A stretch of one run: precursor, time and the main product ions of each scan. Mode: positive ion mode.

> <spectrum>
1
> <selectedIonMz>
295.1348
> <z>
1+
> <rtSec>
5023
Ion m/z, RelativeIntensity
123.0497, 6
137.0299, 5
149.1500, 8
179.0673, 6
193.1687, 5
207.2422, 9
209.1227, 4
221.1182, 7
235.2476, 17
237.0820, 100
238.0274, 5
239.1782, 5
253.2601, 5
259.2632, 10
267.3128, 5
276.3200, 5
277.1969, 98
278.0671, 9

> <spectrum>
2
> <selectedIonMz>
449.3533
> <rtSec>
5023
Ion m/z, RelativeIntensity
98.8922, 3
100.1117, 4
105.0524, 4
109.1008, 7
112.0746, 3
123.1160, 6
149.0223, 10
150.0260, 7
151.1473, 6
195.0254, 4
241.1023, 3
282.9894, 3
361.3015, 5
363.3356, 3
366.8778, 4
391.3671, 4
431.3158, 8
449.3568, 100

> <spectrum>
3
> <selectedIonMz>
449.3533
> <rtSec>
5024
Ion m/z, RelativeIntensity
86.1034, 11
99.0359, 18
100.0830, 12
141.0051, 61
142.0951, 63
143.1057, 15
289.0002, 32
290.1058, 80
291.0883, 100
307.1910, 8
308.1865, 30
309.1277, 36
361.3183, 9
389.2676, 25
391.2301, 13
403.3393, 7
431.3544, 65
432.3434, 9

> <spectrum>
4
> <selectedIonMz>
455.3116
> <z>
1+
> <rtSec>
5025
Ion m/z, RelativeIntensity
209.0663, 17
237.1479, 8
251.2283, 12
267.1637, 11
307.2165, 8
315.1981, 19
325.1680, 20
329.2766, 18
337.3082, 8
367.3431, 9
381.3689, 21
395.3326, 44
397.1693, 22
399.2785, 12
409.3576, 18
410.4003, 9
437.3367, 100
438.4127, 36

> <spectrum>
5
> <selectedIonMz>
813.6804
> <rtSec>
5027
Ion m/z, RelativeIntensity
184.0204, 100
628.5438, 14
630.9867, 4
631.8185, 3
725.7290, 4
728.7273, 5
739.6345, 3
753.5985, 11
754.6400, 7
755.7195, 11
756.7123, 3
767.7336, 3
769.9513, 3
771.4539, 5
777.7639, 4
794.8290, 8
795.7684, 48
796.6526, 5

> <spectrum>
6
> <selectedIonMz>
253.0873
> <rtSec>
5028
Ion m/z, RelativeIntensity
95.0852, 2
100.1117, 5
108.9262, 46
109.1008, 3
116.9677, 6
126.9366, 11
132.9624, 16
150.9732, 4
168.9833, 100
179.0674, 3
193.0025, 2
195.0350, 6
195.0993, 3
211.0300, 23
211.1521, 2
217.1576, 3
235.1292, 2
235.1664, 3

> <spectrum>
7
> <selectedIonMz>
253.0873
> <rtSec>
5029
Ion m/z, RelativeIntensity
121.0772, 2
123.1452, 3
137.0503, 3
151.1253, 3
153.0606, 2
168.9162, 10
175.0060, 2
177.0770, 3
179.1136, 4
193.0078, 16
194.0728, 2
194.9704, 19
197.1187, 3
207.1112, 5
210.9963, 100
217.1525, 11
235.1317, 61
236.1577, 3

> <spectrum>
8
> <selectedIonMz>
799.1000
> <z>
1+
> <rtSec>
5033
Ion m/z, RelativeIntensity
184.0179, 18
429.1886, 29
605.0129, 14
637.5096, 14
657.8051, 17
710.9236, 18
724.6759, 13
738.0332, 17
739.6117, 100
740.8158, 31
741.7078, 29
755.6322, 25
756.6725, 19
763.8319, 14
766.7377, 15
780.6836, 55
781.8127, 81
782.7214, 16

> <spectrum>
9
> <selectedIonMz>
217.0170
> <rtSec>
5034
Ion m/z, RelativeIntensity
101.1069, 8
111.1107, 12
136.9792, 6
147.1065, 8
153.1684, 5
155.0320, 37
157.0719, 80
157.9403, 36
160.0027, 5
161.1619, 18
173.0556, 79
175.1110, 45
175.9887, 49
181.0870, 6
183.0869, 9
189.0753, 23
199.0490, 100
200.0049, 29

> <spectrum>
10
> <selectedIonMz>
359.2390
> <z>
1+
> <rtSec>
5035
Ion m/z, RelativeIntensity
123.0528, 13
136.9627, 13
197.2257, 8
211.0256, 9
213.0184, 10
237.1513, 11
271.0719, 24
285.2028, 20
299.1954, 21
301.1597, 14
303.2244, 14
314.1855, 26
317.2584, 16
323.2675, 15
324.1656, 14
331.2778, 10
341.2675, 100
342.1878, 32

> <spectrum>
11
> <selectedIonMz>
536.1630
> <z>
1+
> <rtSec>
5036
Ion m/z, RelativeIntensity
100.1120, 3
147.0648, 5
149.0442, 71
167.0546, 16
221.0833, 11
223.0623, 8
225.0419, 7
239.0936, 6
281.0499, 76
299.0605, 100
326.9644, 9
341.0163, 10
344.9747, 35
358.8429, 4
359.0271, 14
415.0347, 16
417.8554, 13
476.8691, 3

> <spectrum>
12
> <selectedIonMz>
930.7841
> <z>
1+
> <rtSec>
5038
Ion m/z, RelativeIntensity
311.1740, 12
603.6252, 14
610.5486, 15
631.6615, 14
648.6688, 12
702.5592, 14
769.2719, 15
772.8864, 11
784.8511, 13
802.8136, 15
842.9004, 17
869.0061, 16
870.7949, 52
885.0706, 18
886.6846, 15
894.9457, 18
912.9062, 100
913.7258, 32

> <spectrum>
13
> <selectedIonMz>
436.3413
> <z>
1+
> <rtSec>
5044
Ion m/z, RelativeIntensity
100.0634, 24
322.9864, 4
324.1689, 3
324.9290, 3
337.3582, 2
373.3075, 2
376.2669, 4
377.3069, 3
378.3409, 2
379.3336, 2
380.2134, 2
390.3102, 3
391.2861, 100
392.0765, 3
401.3179, 2
417.4020, 5
418.3663, 15
419.3703, 8

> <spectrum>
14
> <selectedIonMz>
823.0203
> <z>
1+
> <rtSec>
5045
Ion m/z, RelativeIntensity
523.4954, 18
537.4886, 5
549.4529, 35
551.5828, 26
552.4490, 6
575.5582, 5
577.5748, 11
628.9939, 91
681.6094, 5
691.5577, 5
693.1726, 6
762.7263, 13
763.6187, 15
764.8368, 100
765.6058, 8
787.8353, 6
804.6941, 20
805.7468, 34

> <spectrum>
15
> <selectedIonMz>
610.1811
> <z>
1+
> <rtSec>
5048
Ion m/z, RelativeIntensity
100.1118, 3
149.0442, 16
167.0548, 3
221.0834, 27
225.0422, 3
239.0941, 12
255.2317, 2
266.9984, 4
281.0501, 14
283.2621, 10
285.0085, 29
299.0605, 19
344.9748, 5
355.0685, 100
400.9834, 12
415.0351, 9
418.9943, 7
489.0487, 2

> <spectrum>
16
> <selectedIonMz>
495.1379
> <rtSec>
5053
Ion m/z, RelativeIntensity
217.0174, 1
259.0638, 100
327.0773, 1
383.1390, 8
439.2016, 22

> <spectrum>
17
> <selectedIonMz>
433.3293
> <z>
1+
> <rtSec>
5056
Ion m/z, RelativeIntensity
85.1072, 34
99.0593, 19
127.0850, 64
141.0431, 63
148.9473, 21
209.0171, 5
210.9099, 10
275.0428, 100
289.1474, 89
293.2072, 35
307.1865, 29
318.9986, 5
320.9123, 50
322.9332, 39
373.1965, 6
414.3867, 6
415.3398, 22
416.3240, 6

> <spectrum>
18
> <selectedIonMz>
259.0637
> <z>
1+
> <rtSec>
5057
Ion m/z, RelativeIntensity
123.0821, 8
125.1647, 7
142.0932, 10
143.0689, 6
149.1340, 6
156.9609, 31
159.2047, 15
177.2062, 15
181.1624, 14
183.1858, 13
186.0884, 8
189.1895, 8
199.1749, 68
200.1024, 9
201.1407, 12
217.0127, 81
241.2752, 100
242.2052, 47

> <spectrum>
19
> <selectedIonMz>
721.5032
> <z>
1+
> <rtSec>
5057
Ion m/z, RelativeIntensity
123.0799, 6
137.0568, 10
165.9308, 6
182.8638, 7
184.0724, 100
185.0762, 18
245.0508, 6
255.1183, 6
297.8006, 7
320.6794, 7
339.1523, 5
339.1666, 5
372.1042, 7
425.1191, 7
474.0191, 7
491.7514, 7
556.4563, 6
651.6115, 6

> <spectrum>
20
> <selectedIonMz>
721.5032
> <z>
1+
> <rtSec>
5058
Ion m/z, RelativeIntensity
183.9708, 14
515.4490, 16
533.4138, 21
575.4711, 12
578.6300, 13
589.5538, 13
591.5229, 12
597.6115, 12
623.5643, 19
633.5211, 28
647.6470, 19
661.4819, 72
663.4906, 22
665.5315, 14
675.6604, 12
685.4324, 14
703.5029, 100
704.7590, 16

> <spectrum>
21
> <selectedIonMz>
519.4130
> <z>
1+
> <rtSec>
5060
Ion m/z, RelativeIntensity
195.0520, 24
253.1986, 26
313.2418, 35
327.1494, 27
329.1272, 26
387.3572, 53
431.3022, 43
445.2602, 75
457.4570, 26
458.7869, 25
459.4594, 91
461.3448, 68
473.4914, 31
483.4179, 46
500.9857, 82
502.5420, 56
503.2538, 25
519.4089, 100

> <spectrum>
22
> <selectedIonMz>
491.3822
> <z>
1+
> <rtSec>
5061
Ion m/z, RelativeIntensity
333.3056, 4
385.2703, 5
391.2771, 5
392.3816, 10
403.1581, 13
417.3466, 10
429.4279, 6
431.2791, 34
433.2922, 11
435.2194, 10
445.4832, 5
449.4375, 4
450.1041, 12
454.7715, 4
455.4217, 5
473.3613, 100
474.4087, 10
482.9775, 4

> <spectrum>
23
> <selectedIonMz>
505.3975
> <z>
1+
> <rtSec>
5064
Ion m/z, RelativeIntensity
210.9677, 11
281.1119, 9
283.0785, 7
311.1356, 10
317.2251, 8
417.2967, 13
418.2764, 8
423.2964, 11
443.3248, 11
445.3777, 41
447.4186, 18
459.7147, 8
460.3672, 11
463.0532, 9
487.2887, 100
488.2903, 14
489.1606, 9
497.0292, 13

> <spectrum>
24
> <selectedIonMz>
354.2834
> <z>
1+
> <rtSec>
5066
Ion m/z, RelativeIntensity
103.0829, 100
175.0822, 75
335.4054, 1
336.4175, 7
337.2724, 28

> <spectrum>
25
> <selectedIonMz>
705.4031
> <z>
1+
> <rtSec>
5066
Ion m/z, RelativeIntensity
123.0409, 9
181.0822, 8
184.0722, 44
195.0993, 5
197.0767, 7
197.1515, 5
255.1191, 6
259.0639, 100
386.6548, 4
453.2158, 12
460.0222, 4
469.3260, 30
472.2973, 4
512.8963, 8
579.3615, 11
590.3096, 4
598.2105, 5
705.3939, 10

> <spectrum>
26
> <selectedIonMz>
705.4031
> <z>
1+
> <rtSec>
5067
Ion m/z, RelativeIntensity
184.0000, 4
258.9341, 61
469.3179, 100
470.2165, 3
517.4217, 3
559.3090, 4
573.4626, 4
575.3874, 3
579.3528, 9
617.4903, 3
631.4131, 4
645.5461, 13
647.5427, 3
659.6135, 3
671.5201, 3
686.8442, 4
687.6628, 17
688.6420, 4

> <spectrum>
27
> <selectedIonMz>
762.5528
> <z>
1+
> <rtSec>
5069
Ion m/z, RelativeIntensity
100.1118, 100
124.9992, 2
184.0724, 76
185.0760, 3
495.2637, 7
551.3257, 14
607.3885, 11
663.4515, 3

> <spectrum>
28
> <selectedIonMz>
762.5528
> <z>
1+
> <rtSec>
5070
Ion m/z, RelativeIntensity
183.9598, 15
281.0692, 2
282.9762, 2
505.1276, 1
506.2418, 1
507.2369, 2
577.6395, 2
607.4943, 11
663.4547, 100
664.4092, 3
702.5950, 3
703.5864, 1
704.5750, 2
717.7909, 1
726.4319, 1
743.9972, 3
744.6956, 8
745.6605, 4

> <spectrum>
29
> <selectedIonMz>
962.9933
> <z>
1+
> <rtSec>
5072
Ion m/z, RelativeIntensity
311.3212, 35
614.5525, 12
761.5245, 10
769.1104, 19
788.9083, 17
831.6863, 11
864.0232, 14
874.6553, 10
886.5404, 11
888.7349, 10
902.7015, 18
903.7206, 19
905.0281, 100
918.8834, 27
927.9850, 48
933.1384, 11
944.8849, 55
945.9836, 85

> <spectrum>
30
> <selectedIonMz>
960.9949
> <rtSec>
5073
Ion m/z, RelativeIntensity
535.4990, 7
728.7930, 6
756.3564, 7
757.7577, 6
767.2773, 10
812.9659, 7
841.8181, 6
872.7699, 5
873.7864, 5
875.9441, 8
886.8562, 8
900.8865, 14
901.5416, 9
903.2317, 17
925.7721, 61
943.0981, 35
943.9230, 100
945.0127, 5

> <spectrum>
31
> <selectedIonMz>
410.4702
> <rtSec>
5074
Ion m/z, RelativeIntensity
123.1226, 1
181.1312, 1
216.9919, 12
237.2138, 1
311.2528, 1
323.2499, 1
325.2275, 1
350.2401, 5
351.1851, 1
352.1817, 1
353.1590, 2
365.3172, 3
366.1672, 1
369.2205, 2
374.3717, 2
392.3279, 14
393.2571, 9
410.4664, 100

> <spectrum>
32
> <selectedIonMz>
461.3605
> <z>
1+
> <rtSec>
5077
Ion m/z, RelativeIntensity
100.1117, 8
134.8560, 2
149.0225, 100
181.0818, 6
183.0602, 3
195.0291, 2
197.0795, 2
255.1185, 15
269.1337, 4
279.0663, 2
313.1592, 5
329.1552, 5
356.6755, 3
387.1683, 5
389.2476, 3
409.0689, 3
443.3414, 3
461.3563, 15

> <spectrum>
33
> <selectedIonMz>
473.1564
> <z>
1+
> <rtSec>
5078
Ion m/z, RelativeIntensity
100.1120, 3
103.0751, 13
116.9677, 18
123.0410, 5
137.0566, 3
195.0350, 100
209.0776, 7
217.0190, 3
237.0820, 34
255.1194, 6
267.1199, 9
281.1353, 4
296.9406, 10
313.1617, 5
325.1603, 4
341.1544, 4
361.1554, 11
417.2157, 14

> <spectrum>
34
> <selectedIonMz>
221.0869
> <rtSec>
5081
Ion m/z, RelativeIntensity
90.9521, 2
102.9521, 4
104.9678, 9
116.9677, 6
118.9834, 77
132.9989, 5
136.9938, 2
160.9263, 3
161.0300, 49
161.0954, 1
179.0406, 16
221.0869, 100

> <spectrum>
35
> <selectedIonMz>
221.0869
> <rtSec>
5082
Ion m/z, RelativeIntensity
109.1108, 6
111.0521, 4
119.0975, 3
121.1380, 6
125.0136, 7
133.1151, 6
135.1246, 4
137.0680, 9
161.0755, 45
163.1170, 18
164.1925, 8
165.0757, 17
177.1300, 11
179.2238, 16
185.1154, 4
193.1464, 18
203.1034, 100
204.0405, 10

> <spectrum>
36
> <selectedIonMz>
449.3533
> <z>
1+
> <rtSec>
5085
Ion m/z, RelativeIntensity
100.1113, 6
109.1007, 12
121.1004, 8
123.1164, 11
149.0225, 12
150.0262, 13
151.1476, 5
177.9526, 4
233.2042, 5
335.1769, 6
361.2958, 6
366.8850, 5
431.3188, 10
449.3553, 100

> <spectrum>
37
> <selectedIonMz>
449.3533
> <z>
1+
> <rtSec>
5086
Ion m/z, RelativeIntensity
86.0473, 10
99.1132, 21
100.0822, 9
141.0311, 80
142.0468, 68
143.0436, 16
289.1846, 39
290.1376, 96
291.1133, 100
307.2175, 11
308.1830, 29
309.1363, 35
361.3341, 9
389.2268, 33
391.2975, 16
431.3503, 80
432.3510, 16
433.1273, 9

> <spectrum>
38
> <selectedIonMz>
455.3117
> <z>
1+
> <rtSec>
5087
Ion m/z, RelativeIntensity
209.0011, 14
237.1141, 9
267.0602, 21
281.0597, 8
295.1763, 8
315.1618, 21
323.1302, 13
325.2175, 20
329.1731, 19
339.2077, 8
367.1398, 11
381.2478, 13
383.1699, 9
395.1114, 46
397.1269, 13
399.2432, 9
437.3002, 100
438.3896, 27

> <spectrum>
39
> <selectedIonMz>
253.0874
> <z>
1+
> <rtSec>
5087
Ion m/z, RelativeIntensity
95.0854, 4
100.1118, 7
108.9262, 70
109.1008, 5
116.9676, 8
123.0801, 3
126.9367, 14
132.9624, 22
149.1318, 3
150.9728, 5
168.9833, 100
179.0669, 4
195.0350, 7
195.0997, 5
211.0299, 18
211.1517, 3
217.1574, 3
235.1660, 4

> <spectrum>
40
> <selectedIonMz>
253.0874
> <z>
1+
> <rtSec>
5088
Ion m/z, RelativeIntensity
123.1555, 3
125.0765, 3
137.1254, 2
151.1296, 4
165.1219, 6
168.9477, 9
179.1105, 6
193.0366, 21
194.9989, 20
196.0936, 3
197.1198, 4
207.1127, 7
209.8055, 3
210.9924, 100
211.7940, 3
217.1883, 16
235.1727, 65
236.1474, 3

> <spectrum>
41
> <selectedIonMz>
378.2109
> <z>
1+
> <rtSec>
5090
Ion m/z, RelativeIntensity
99.1375, 18
111.1006, 9
113.0827, 13
115.0439, 10
123.0691, 11
141.0493, 12
169.1734, 12
248.0617, 15
315.1034, 13
318.1967, 24
319.1826, 16
320.0960, 14
333.1891, 10
335.9904, 10
343.2822, 10
359.3430, 19
360.1950, 100
361.1750, 61

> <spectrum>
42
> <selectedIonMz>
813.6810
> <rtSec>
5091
Ion m/z, RelativeIntensity
183.9561, 100
539.4577, 2
619.2300, 4
628.6097, 12
673.5903, 6
699.5460, 2
725.5040, 6
726.4293, 3
728.6555, 6
739.4708, 3
753.6566, 13
754.8339, 11
755.7462, 7
756.6512, 3
769.9426, 4
777.6300, 3
795.7190, 65
796.6801, 10

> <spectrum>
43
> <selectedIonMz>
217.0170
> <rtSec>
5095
Ion m/z, RelativeIntensity
115.0048, 7
119.1225, 5
129.0693, 4
133.0614, 4
135.0478, 9
140.1196, 5
143.1493, 7
155.0827, 58
157.0832, 81
158.1132, 24
159.1625, 7
173.0649, 84
175.1183, 28
176.0577, 57
176.9406, 5
189.2109, 13
199.1477, 100
200.1410, 23

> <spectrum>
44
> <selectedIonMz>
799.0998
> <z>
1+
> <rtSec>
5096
Ion m/z, RelativeIntensity
429.1332, 19
605.0854, 18
637.4667, 12
655.6733, 11
658.7151, 11
710.7178, 11
711.8143, 16
725.6305, 18
737.8970, 15
739.6538, 68
740.7211, 42
741.6500, 29
755.6731, 11
763.7621, 11
765.5535, 16
780.7511, 74
781.8060, 100
782.7312, 22

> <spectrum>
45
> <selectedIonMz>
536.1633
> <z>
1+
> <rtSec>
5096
Ion m/z, RelativeIntensity
100.1119, 4
147.0653, 4
149.0443, 55
167.0546, 12
221.0835, 10
223.0625, 10
225.0421, 4
239.0941, 5
281.0500, 74
299.0606, 100
326.9645, 6
341.0168, 10
344.9749, 26
358.8427, 3
359.0269, 15
415.0350, 37
417.8557, 12
476.8692, 12

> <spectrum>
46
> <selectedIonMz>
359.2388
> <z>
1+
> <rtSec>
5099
Ion m/z, RelativeIntensity
122.9288, 17
137.0906, 9
193.1568, 7
197.1171, 14
211.0182, 24
246.1552, 9
255.0492, 13
271.2276, 28
285.1557, 35
299.2708, 41
301.2071, 14
303.2527, 15
313.2874, 17
314.2728, 20
317.1664, 18
341.2568, 100
342.2626, 32
350.2747, 10

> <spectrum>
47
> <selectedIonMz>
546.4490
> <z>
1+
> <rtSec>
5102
Ion m/z, RelativeIntensity
385.2320, 1
414.3122, 2
445.9272, 1
447.3470, 100
448.1141, 4
458.4172, 2
461.3337, 2
470.2493, 2
483.4047, 2
485.9659, 2
486.6571, 3
488.4788, 2
504.8374, 1
511.2960, 2
527.6072, 2
528.5225, 16
529.3882, 31
530.1133, 2

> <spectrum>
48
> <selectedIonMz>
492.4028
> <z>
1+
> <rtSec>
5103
Ion m/z, RelativeIntensity
289.3182, 1
433.4484, 3
435.3966, 1
447.3963, 13
448.3708, 100
449.2141, 3
457.4387, 2
475.3665, 10
476.3444, 2

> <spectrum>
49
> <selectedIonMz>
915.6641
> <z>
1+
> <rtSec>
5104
Ion m/z, RelativeIntensity
455.3866, 2
469.3556, 100
470.1738, 3
483.3486, 2
727.7037, 2
754.7117, 2
795.8921, 2
799.8864, 2
827.6960, 2
833.7839, 2
838.0582, 2
854.0206, 1
855.0394, 1
855.9338, 6
857.3228, 6
896.9565, 4
897.9633, 12
898.8121, 4

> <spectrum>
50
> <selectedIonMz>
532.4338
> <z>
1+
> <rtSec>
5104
Ion m/z, RelativeIntensity
100.1118, 100
133.0852, 17
180.9739, 8
237.0374, 11
277.2164, 7
286.9113, 14
297.0583, 7
298.9124, 8
302.9084, 6
320.9156, 8
345.9266, 13
347.9217, 6
413.8630, 8
431.0599, 8
472.8735, 39
473.8725, 7
490.8842, 19
491.8869, 6

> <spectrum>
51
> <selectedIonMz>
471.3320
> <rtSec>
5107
Ion m/z, RelativeIntensity
209.1040, 25
251.1681, 16
267.1556, 30
270.2888, 46
271.2166, 89
281.2186, 27
283.2279, 20
331.2343, 25
341.2021, 23
383.1939, 25
386.2992, 22
397.2860, 41
411.3228, 42
413.3783, 42
435.3461, 19
439.2531, 16
453.3126, 100
454.2363, 46

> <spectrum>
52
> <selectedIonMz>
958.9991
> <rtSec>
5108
Ion m/z, RelativeIntensity
658.5330, 15
724.2728, 16
768.1423, 18
770.7932, 23
786.9390, 16
798.2577, 25
841.8243, 15
880.9127, 23
898.8606, 71
899.9059, 26
900.9960, 100
901.9231, 19
910.9487, 17
917.0226, 16
940.4619, 32
941.1025, 94
942.0314, 86
949.6149, 20

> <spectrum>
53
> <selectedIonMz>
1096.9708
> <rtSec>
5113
Ion m/z, RelativeIntensity
838.8757, 3
901.9232, 5
902.9343, 57
906.6210, 6
950.7313, 5
962.6489, 3
1005.5967, 3
1007.6978, 5
1012.4309, 5
1037.1826, 15
1037.9426, 4
1039.3390, 3
1051.1763, 3
1061.2227, 5
1078.8711, 100
1079.7876, 9
1080.6656, 3
1088.0073, 3

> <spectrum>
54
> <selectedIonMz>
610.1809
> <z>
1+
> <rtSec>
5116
Ion m/z, RelativeIntensity
100.1118, 3
149.0443, 17
167.0549, 4
221.0833, 28
225.0411, 2
239.0940, 14
266.9976, 4
281.0501, 16
283.2619, 12
285.0085, 35
299.0605, 22
311.2918, 2
326.9623, 2
344.9747, 6
355.0684, 100
400.9830, 11
415.0352, 10
418.9943, 8

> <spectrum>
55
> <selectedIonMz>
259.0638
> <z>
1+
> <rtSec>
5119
Ion m/z, RelativeIntensity
129.1437, 8
131.1135, 9
147.0715, 30
156.9664, 24
171.0948, 8
175.1749, 11
183.1306, 10
185.0929, 23
189.1093, 10
199.1344, 24
201.2318, 9
211.2593, 11
213.1886, 14
215.2640, 9
217.1027, 80
231.1924, 10
241.2626, 100
242.1188, 73

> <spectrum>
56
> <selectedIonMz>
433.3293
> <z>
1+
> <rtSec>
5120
Ion m/z, RelativeIntensity
85.0768, 31
99.0800, 17
127.0543, 60
141.0080, 62
148.9268, 21
208.9022, 4
210.8362, 6
275.0254, 100
289.0297, 97
293.0878, 30
307.1489, 24
318.9614, 6
320.8700, 43
322.8822, 37
373.2763, 6
375.2130, 7
415.2851, 24
416.2531, 7

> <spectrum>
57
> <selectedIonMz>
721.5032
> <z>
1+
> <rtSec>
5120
Ion m/z, RelativeIntensity
93.9688, 4
100.1122, 8
123.0418, 8
163.9702, 4
167.8286, 4
183.8989, 4
184.0724, 100
185.0761, 19
293.8856, 5
294.2355, 5
333.3523, 5
440.3947, 5
447.5161, 4
536.8912, 6

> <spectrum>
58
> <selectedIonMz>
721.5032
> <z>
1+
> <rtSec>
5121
Ion m/z, RelativeIntensity
184.0946, 29
517.4495, 21
531.3195, 22
575.5139, 32
578.6525, 36
589.5238, 19
591.5050, 22
623.5924, 21
645.5966, 16
647.5294, 30
661.5883, 92
663.6248, 36
664.6140, 18
676.6403, 16
686.4956, 19
702.9935, 47
703.7224, 100
704.6865, 18

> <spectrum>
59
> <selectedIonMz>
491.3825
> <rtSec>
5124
Ion m/z, RelativeIntensity
329.2533, 6
333.3411, 5
359.2094, 5
377.2653, 6
391.3858, 6
392.3540, 6
403.3662, 18
417.4006, 6
429.4726, 5
431.4179, 39
433.3743, 13
445.4362, 7
446.4027, 5
450.0616, 7
455.3806, 13
473.3919, 100
474.3756, 13
482.7472, 5

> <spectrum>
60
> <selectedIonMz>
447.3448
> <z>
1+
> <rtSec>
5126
Ion m/z, RelativeIntensity
85.0847, 15
99.0969, 14
141.0225, 64
148.9477, 6
166.9798, 1
286.8913, 1
289.0801, 100
307.1437, 30
430.9694, 2

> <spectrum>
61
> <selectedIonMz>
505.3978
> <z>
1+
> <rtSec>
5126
Ion m/z, RelativeIntensity
239.1081, 7
269.2422, 7
283.1377, 9
293.1581, 8
333.2114, 7
369.2184, 7
389.3504, 13
393.3821, 7
403.4337, 7
417.4712, 11
445.3231, 17
447.1476, 19
460.4685, 13
469.4310, 15
487.4403, 100
488.4250, 21
489.3297, 9
496.9434, 23

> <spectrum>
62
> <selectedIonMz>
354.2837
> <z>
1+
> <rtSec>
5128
Ion m/z, RelativeIntensity
103.0396, 100
175.0643, 72
294.1655, 1
335.2681, 2
337.2430, 28

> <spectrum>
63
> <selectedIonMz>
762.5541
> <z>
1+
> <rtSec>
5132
Ion m/z, RelativeIntensity
100.1118, 100
124.9996, 2
184.0724, 80
185.0759, 3
186.0764, 1
495.2630, 8
551.3259, 15
607.3889, 10
663.4517, 3

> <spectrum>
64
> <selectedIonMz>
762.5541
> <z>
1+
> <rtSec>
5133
Ion m/z, RelativeIntensity
184.0034, 16
281.1201, 1
282.0504, 2
283.0952, 2
505.2821, 2
506.2961, 2
507.1676, 2
577.5917, 2
607.5614, 11
621.5708, 2
632.3828, 2
663.4764, 100
664.4501, 3
702.7936, 2
717.9362, 2
743.6901, 2
744.7644, 9
745.6799, 4

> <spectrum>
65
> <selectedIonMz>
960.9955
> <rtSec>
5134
Ion m/z, RelativeIntensity
629.0588, 9
657.3688, 6
756.6581, 21
758.1351, 7
766.9886, 7
799.1731, 9
872.6383, 6
886.6425, 9
898.3165, 12
900.7697, 21
902.9451, 36
917.8776, 9
925.0833, 9
925.9706, 45
942.8977, 34
943.8152, 100
945.3853, 8
951.7692, 6

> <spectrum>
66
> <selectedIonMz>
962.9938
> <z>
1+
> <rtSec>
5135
Ion m/z, RelativeIntensity
636.4163, 16
728.8896, 20
741.5920, 15
789.5958, 16
794.1610, 14
823.7042, 12
831.6439, 12
862.6171, 16
874.7784, 13
888.6219, 17
889.2646, 12
902.8805, 21
904.9462, 86
927.0083, 14
927.9260, 40
945.0061, 37
945.8424, 100
946.7869, 18

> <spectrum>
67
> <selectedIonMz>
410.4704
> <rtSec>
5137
Ion m/z, RelativeIntensity
101.1271, 5
208.9626, 6
216.9891, 97
237.2239, 5
311.2951, 5
329.2402, 9
336.2634, 8
350.3361, 30
351.1942, 18
352.2184, 11
353.2534, 8
365.3668, 20
368.3561, 9
369.2339, 19
374.3230, 11
375.4517, 9
392.3461, 100
393.3220, 68

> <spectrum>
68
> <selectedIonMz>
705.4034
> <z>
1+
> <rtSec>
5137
Ion m/z, RelativeIntensity
121.0930, 3
123.0417, 6
137.0571, 4
184.0723, 40
195.0974, 5
197.0789, 6
236.0014, 3
259.0637, 100
264.0406, 4
267.8904, 3
317.8382, 3
327.0691, 4
369.1883, 4
377.9541, 4
453.2157, 8
469.3252, 26
579.3589, 10
624.7026, 3

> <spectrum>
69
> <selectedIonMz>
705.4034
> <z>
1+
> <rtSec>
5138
Ion m/z, RelativeIntensity
184.0601, 3
258.9558, 69
382.8156, 3
469.3402, 100
470.3489, 3
559.4715, 3
564.5605, 3
575.3390, 3
579.4881, 8
617.4149, 2
631.4680, 4
642.6929, 2
645.5365, 10
647.4108, 6
669.7692, 3
686.7940, 5
687.5668, 21
688.5256, 2

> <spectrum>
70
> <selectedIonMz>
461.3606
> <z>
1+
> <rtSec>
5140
Ion m/z, RelativeIntensity
100.1117, 7
114.1192, 2
120.1399, 3
123.0412, 5
137.0568, 5
149.0226, 100
167.0348, 4
172.1552, 2
181.0826, 4
195.0981, 4
255.1194, 17
269.1339, 5
282.0287, 2
326.7008, 2
329.1522, 5
387.1698, 5
391.3955, 3
420.1805, 3

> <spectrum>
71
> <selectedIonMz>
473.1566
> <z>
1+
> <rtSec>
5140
Ion m/z, RelativeIntensity
103.0750, 15
104.0778, 3
116.9676, 17
123.0412, 5
137.0568, 3
181.0833, 5
195.0349, 100
195.0984, 4
209.0773, 7
237.0817, 37
255.1185, 7
267.1176, 7
296.9413, 12
313.1628, 4
325.1627, 4
341.1557, 6
361.1548, 9
417.2182, 13

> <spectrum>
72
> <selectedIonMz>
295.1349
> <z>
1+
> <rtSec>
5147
Ion m/z, RelativeIntensity
123.0463, 7
137.0486, 6
149.1480, 5
151.0337, 3
159.1568, 4
177.0534, 4
179.1667, 3
207.0996, 4
221.1323, 6
231.2228, 4
235.1014, 11
237.0688, 100
249.2282, 7
253.2327, 7
259.2107, 8
267.2951, 6
277.1999, 72
278.2258, 9

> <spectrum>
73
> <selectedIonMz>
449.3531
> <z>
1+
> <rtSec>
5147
Ion m/z, RelativeIntensity
95.0854, 6
97.1000, 5
99.0019, 4
109.1012, 9
123.1163, 9
137.1322, 6
142.8736, 4
149.0227, 12
150.0252, 12
162.9783, 4
188.2051, 5
366.8799, 5
389.2565, 4
407.6708, 4
431.3241, 7
431.3526, 7
445.6898, 4
449.3564, 100

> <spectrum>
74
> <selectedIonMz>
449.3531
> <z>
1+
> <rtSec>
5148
Ion m/z, RelativeIntensity
85.0847, 25
86.0864, 9
99.0765, 20
100.0957, 10
141.1038, 80
142.0910, 56
143.1821, 11
289.2367, 38
290.1894, 79
291.1428, 100
307.1659, 12
308.1682, 32
309.1802, 33
389.3704, 26
391.3441, 12
430.5120, 8
431.3768, 76
432.3168, 13

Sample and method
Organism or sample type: Mus musculus
Mass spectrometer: LTQ Orbitrap Velos Pro
Method: lipidomics LC-MS/MS positive mode, LTQ Orbitrap Velos Pro
Material: lung
Time: 2 days
Study: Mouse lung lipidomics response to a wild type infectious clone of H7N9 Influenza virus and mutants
